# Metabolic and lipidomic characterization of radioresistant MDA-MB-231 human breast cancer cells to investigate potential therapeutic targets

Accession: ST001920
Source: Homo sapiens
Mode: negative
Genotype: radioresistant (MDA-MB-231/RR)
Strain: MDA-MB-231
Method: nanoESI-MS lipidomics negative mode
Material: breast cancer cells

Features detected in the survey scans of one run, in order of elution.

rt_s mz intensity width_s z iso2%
99 577.1 3.8e3 6 - -
99 888.5 3.5e3 6 - -
99 762.7 3.3e3 3 - -
99 616.9 3.2e3 1 - -
99 623.7 3.1e3 8 - -
99 618.2 3.1e3 6 - -
99 759.2 5.1e3 6 - -
99 595.3 4.8e3 4 - -
99 1063.6 3.8e3 8 - -
99 790.1 3.7e3 2 - -
99 832.6 3.5e3 10 - -
99 605.1 3.3e3 2 - -
99 534.1 4.0e3 3 - -
99 666.2 3.4e3 4 - -
99 1063.2 3.3e3 4 - -
99 510.0 3.1e3 10 - -
99 863.8 5.1e3 1 - -
99 548.9 3.1e3 8 - -
99 751.4 2.7e3 7 1 -
99 613.1 5.4e3 3 - -
99 835.6 4.2e3 4 - -
99 656.2 2.7e3 4 - -
99 570.3 2.7e3 9 - -
99 1040.6 5.4e3 4 - -
99 776.6 3.7e3 3 - -
99 595.5 3.6e3 2 - -
99 579.5 3.4e3 3 - -
99 764.7 2.7e3 3 - -
99 538.1 5.8e3 7 - -
99 556.8 5.6e3 11 - -
99 832.2 3.1e3 4 - -
99 605.9 3.0e3 6 - -
99 634.0 3.7e3 15 - -
99 641.2 3.6e3 8 - -
99 533.0 3.2e3 8 - -
99 641.8 2.7e3 7 - -
100 609.3 6.6e3 3 - -
100 509.2 5.7e3 9 - -
100 758.0 4.5e3 7 - -
100 551.0 4.0e3 5 - -
100 591.2 4.0e3 13 - -
100 759.1 3.6e3 2 - -
100 1038.5 3.4e3 7 - -
100 820.5 2.9e3 8 - -
100 1069.5 2.9e3 9 - -
100 548.2 2.9e3 5 - -
100 693.5 2.8e3 6 - -
100 604.4 2.7e3 7 - -
100 749.5 4.5e3 8 - -
100 1066.3 3.7e3 14 - -
100 591.8 3.6e3 5 - -
100 539.6 3.5e3 3 - -
100 722.5 3.5e3 5 - -
100 1064.3 3.1e3 2 - -
100 592.9 3.0e3 5 - -
100 745.6 2.9e3 6 - -
100 861.6 3.6e3 3 - -
100 816.3 3.0e3 5 - -
100 599.0 2.9e3 6 - -
100 580.4 5.2e3 6 - -
100 534.4 4.7e3 2 - -
100 578.8 3.3e3 6 - -
100 1088.1 2.9e3 10 - -
100 610.5 6.9e3 8 - -
100 588.0 5.3e3 1 - -
100 560.1 4.9e3 7 - -
100 589.0 4.6e3 12 - -
100 616.9 4.0e3 10 - -
100 809.9 3.8e3 14 - -
100 767.6 3.1e3 3 - -
100 784.1 4.9e3 6 - -
100 758.2 4.7e3 4 - -
100 863.6 4.5e3 5 - -
100 831.4 3.6e3 3 - -
100 617.2 3.3e3 3 - -
100 550.2 4.9e3 7 - -
100 804.5 3.5e3 8 - -
100 838.4 2.8e3 7 - -
100 772.5 2.8e3 9 - -
100 636.9 2.7e3 9 - -
100 887.6 6.8e3 4 - -
100 535.7 6.7e3 4 - -
100 606.5 6.5e3 6 - -
100 718.6 6.4e3 10 - -
100 764.6 3.2e3 11 - -
100 811.2 2.7e3 11 - -
101 578.1 7.1e3 17 1 -
101 750.5 4.5e3 6 1 -
101 835.7 3.8e3 1 - -
101 617.9 3.5e3 7 1 -
101 616.1 6.5e3 8 - -
101 593.4 3.9e3 8 - -
101 1059.4 2.8e3 7 - -
101 818.4 6.0e3 7 - -
101 807.0 5.1e3 5 - -
101 630.8 4.7e3 3 - -
101 606.3 4.5e3 7 - -
101 597.7 3.9e3 8 - -
101 719.8 3.0e3 1 - -
101 792.3 2.7e3 6 - -
101 566.9 4.9e3 2 - -
101 556.3 3.7e3 2 - -
101 605.1 3.5e3 4 - -
101 716.6 3.2e3 6 1 -
101 846.4 3.1e3 4 - -
101 638.0 2.8e3 5 - -
101 569.3 2.7e3 5 - -
101 744.6 2.7e3 7 - -
101 596.3 5.9e3 6 - -
101 790.4 5.2e3 9 1 -
101 590.5 3.2e3 3 - -
101 1014.5 3.2e3 3 - -
101 512.1 2.8e3 5 - -
101 595.1 5.0e3 5 - -
101 576.0 4.6e3 9 - -
101 766.5 3.8e3 3 - -
101 510.3 3.3e3 18 - -
101 773.6 3.1e3 7 - -
101 639.9 3.1e3 5 - -
101 567.2 5.1e3 6 - -
101 577.3 4.2e3 10 - -
101 831.7 3.6e3 13 - -
101 762.1 3.2e3 5 - -
101 612.2 6.5e3 12 - -
101 534.0 3.7e3 7 - -
101 774.4 3.5e3 10 - -
101 507.0 3.0e3 8 - -
101 1041.9 2.8e3 3 - -
101 1086.4 2.7e3 9 - -
102 582.2 6.4e3 7 - -
102 887.7 6.2e3 2 - -
102 834.4 4.1e3 14 - -
102 1042.7 3.3e3 2 - -
102 666.2 3.2e3 3 - -
102 1086.3 2.9e3 1 - -
102 575.5 2.7e3 3 - -
102 805.4 4.3e3 5 - -
102 1014.8 3.5e3 3 - -
102 1039.4 3.1e3 10 - -
102 762.7 2.9e3 2 - -
102 1063.9 2.8e3 3 - -
102 845.4 2.7e3 8 - -
102 561.7 6.6e3 6 - -
102 864.6 3.7e3 6 1 -
102 591.7 3.7e3 2 - -
102 1063.4 3.1e3 8 - -
102 596.2 6.5e3 8 - -
102 559.2 6.4e3 2 - -
102 819.4 4.5e3 10 - -
102 745.6 2.7e3 7 - -
102 539.1 6.9e3 16 - -
102 590.1 5.9e3 10 1 -
102 611.6 4.8e3 5 - -
102 550.1 4.7e3 3 - -
102 597.6 3.8e3 19 - -
102 766.5 3.4e3 4 - -
102 1069.0 3.2e3 7 - -
102 536.1 7.1e3 3 - -
102 538.9 6.3e3 12 - -
102 886.6 6.3e3 6 - -
102 761.3 5.8e3 13 - -
102 719.6 4.7e3 4 - -
102 1060.1 3.2e3 16 - -
102 808.7 5.8e3 7 - -
102 578.4 5.2e3 2 - -
102 560.3 4.6e3 3 - -
102 581.5 3.1e3 2 - -
102 778.5 2.7e3 3 - -
103 750.6 6.1e3 7 1 -
103 568.1 5.6e3 8 - -
103 633.2 3.8e3 4 - -
103 600.3 3.6e3 1 - -
103 617.0 3.4e3 10 - -
103 593.2 3.4e3 11 - -
103 580.0 4.4e3 3 - -
103 632.1 4.1e3 11 - -
103 809.4 3.9e3 2 - -
103 792.5 3.3e3 8 - -
103 1064.6 3.2e3 6 - -
103 592.5 3.0e3 1 - -
103 748.6 6.0e3 7 - -
103 608.0 5.2e3 1 - -
103 509.3 4.8e3 3 - -
103 775.4 4.2e3 1 - -
103 783.7 4.1e3 4 - -
103 640.1 3.7e3 2 - -
103 533.3 3.0e3 5 - -
103 832.8 3.0e3 5 - -
103 538.1 6.0e3 7 - -
103 789.0 5.6e3 1 - -
103 632.0 3.1e3 1 - -
103 1086.6 3.1e3 3 - -
103 721.6 3.0e3 7 - -
103 609.9 5.5e3 1 - -
103 595.9 4.7e3 7 - -
103 835.0 3.5e3 3 - -
103 831.6 2.9e3 2 - -
103 834.3 4.4e3 10 - -
103 552.2 4.2e3 8 - -
103 549.1 3.1e3 6 - -
